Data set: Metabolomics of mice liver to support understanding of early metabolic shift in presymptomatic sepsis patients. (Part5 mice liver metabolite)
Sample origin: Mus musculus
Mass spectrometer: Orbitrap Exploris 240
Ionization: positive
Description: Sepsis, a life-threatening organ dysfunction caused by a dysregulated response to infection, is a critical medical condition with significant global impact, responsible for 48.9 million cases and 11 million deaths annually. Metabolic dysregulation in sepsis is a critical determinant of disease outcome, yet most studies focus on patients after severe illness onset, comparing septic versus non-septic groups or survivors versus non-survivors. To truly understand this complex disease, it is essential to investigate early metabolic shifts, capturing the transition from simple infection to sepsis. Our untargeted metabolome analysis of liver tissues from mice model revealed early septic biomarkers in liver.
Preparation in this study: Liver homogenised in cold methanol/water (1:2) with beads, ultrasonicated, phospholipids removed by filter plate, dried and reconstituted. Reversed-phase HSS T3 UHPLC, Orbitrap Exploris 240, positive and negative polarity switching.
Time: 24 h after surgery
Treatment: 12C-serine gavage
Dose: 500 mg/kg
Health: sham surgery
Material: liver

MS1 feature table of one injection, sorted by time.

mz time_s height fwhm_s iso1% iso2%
107.085 411 2.0e5 12 - -
142.123 411 1.6e5 3 - -
631.817 411 8.1e5 3 - -
387.260 411 6.9e5 3 - -
312.132 411 5.7e5 3 - -
302.208 411 3.8e5 3 - -
232.154 411 3.1e5 3 - -
787.080 411 2.2e5 6 - -
628.017 411 2.0e5 3 117 -
514.335 412 1.3e6 3 - -
515.737 412 9.2e5 3 57 -
226.141 412 8.9e5 4 - -
668.112 412 4.3e5 3 51 -
173.117 412 3.9e5 4 - -
683.380 412 3.7e5 5 - -
491.270 412 3.5e5 3 - -
795.066 412 3.0e5 3 - -
667.862 412 2.8e5 3 123 -
890.483 412 2.3e5 3 - -
645.857 412 1.9e5 3 - -
794.939 412 1.6e5 3 90 -
172.133 413 1.6e6 5 12 -
488.814 413 1.0e6 3 - -
472.313 413 9.7e5 4 - -
342.143 413 9.2e5 3 - -
623.317 413 8.4e5 3 61 -
155.107 413 8.2e5 5 - -
350.207 413 6.9e5 5 - -
652.413 413 6.7e5 2 - -
521.240 413 5.1e5 3 - -
773.740 413 3.9e5 3 - -
708.066 413 3.6e5 3 83 -
372.189 413 3.4e5 4 - -
109.101 413 3.4e5 8 - -
757.654 413 3.2e5 4 - -
805.181 413 2.0e5 3 - -
806.927 413 1.9e5 5 85 -
575.354 413 1.0e6 3 63 -
582.659 413 9.4e5 3 112 -
718.721 413 9.0e5 3 103 -
403.234 413 7.3e5 3 - -
631.995 413 4.7e5 2 - -
676.134 413 4.4e5 3 - -
780.981 413 4.1e5 3 93 -
781.437 413 3.8e5 5 - -
703.090 413 2.7e5 3 - -
873.487 413 2.7e5 3 - -
804.932 413 2.5e5 3 - -
413.276 413 2.4e5 3 - -
834.444 413 2.2e5 3 - -
695.371 413 2.0e5 3 - -
807.181 413 1.9e5 5 - -
645.945 413 1.6e5 3 - -
381.211 414 1.6e6 3 - -
709.050 414 1.4e6 3 66 -
200.128 414 1.2e6 3 - -
594.807 414 1.1e6 3 72 -
443.287 414 9.0e5 3 - -
364.222 414 7.0e5 6 - -
352.166 414 5.3e5 3 - -
781.093 414 5.0e5 5 - -
373.245 414 4.9e5 4 - -
564.656 414 4.6e5 3 91 -
571.354 414 4.1e5 4 - -
848.222 414 4.0e5 3 137 -
571.319 414 4.0e5 3 - -
571.068 414 3.9e5 3 75 -
95.085 414 3.6e5 5 - -
686.378 414 3.6e5 5 87 -
761.091 414 3.3e5 3 165 -
465.269 414 2.8e5 3 - -
601.322 414 2.5e5 3 - -
549.309 414 1.5e5 3 - -
734.400 414 1.5e5 5 - -
456.282 415 1.3e6 3 - -
678.980 415 9.8e5 3 - -
679.181 415 9.6e5 3 - -
848.474 415 7.9e5 3 - -
316.223 415 6.5e5 7 - -
696.870 415 5.7e5 3 77 -
678.780 415 4.8e5 3 - -
653.172 415 4.4e5 3 - -
756.396 415 4.0e5 3 83 -
848.972 415 3.1e5 3 - -
447.266 415 2.6e5 3 - -
805.059 415 1.6e5 5 - -
335.137 415 6.7e5 3 - -
638.370 415 5.8e5 3 92 -
331.163 415 5.8e5 3 - -
696.438 415 4.1e5 3 - -
604.812 415 3.9e5 3 - -
348.723 415 3.5e5 3 - -
816.212 415 2.9e5 3 - -
366.203 415 2.8e5 3 - -
653.573 415 2.8e5 3 - -
816.468 415 2.8e5 3 - -
784.753 416 1.1e6 3 112 -
340.163 416 6.2e5 3 - -
396.243 416 5.6e5 3 - -
362.211 416 4.4e5 3 - -
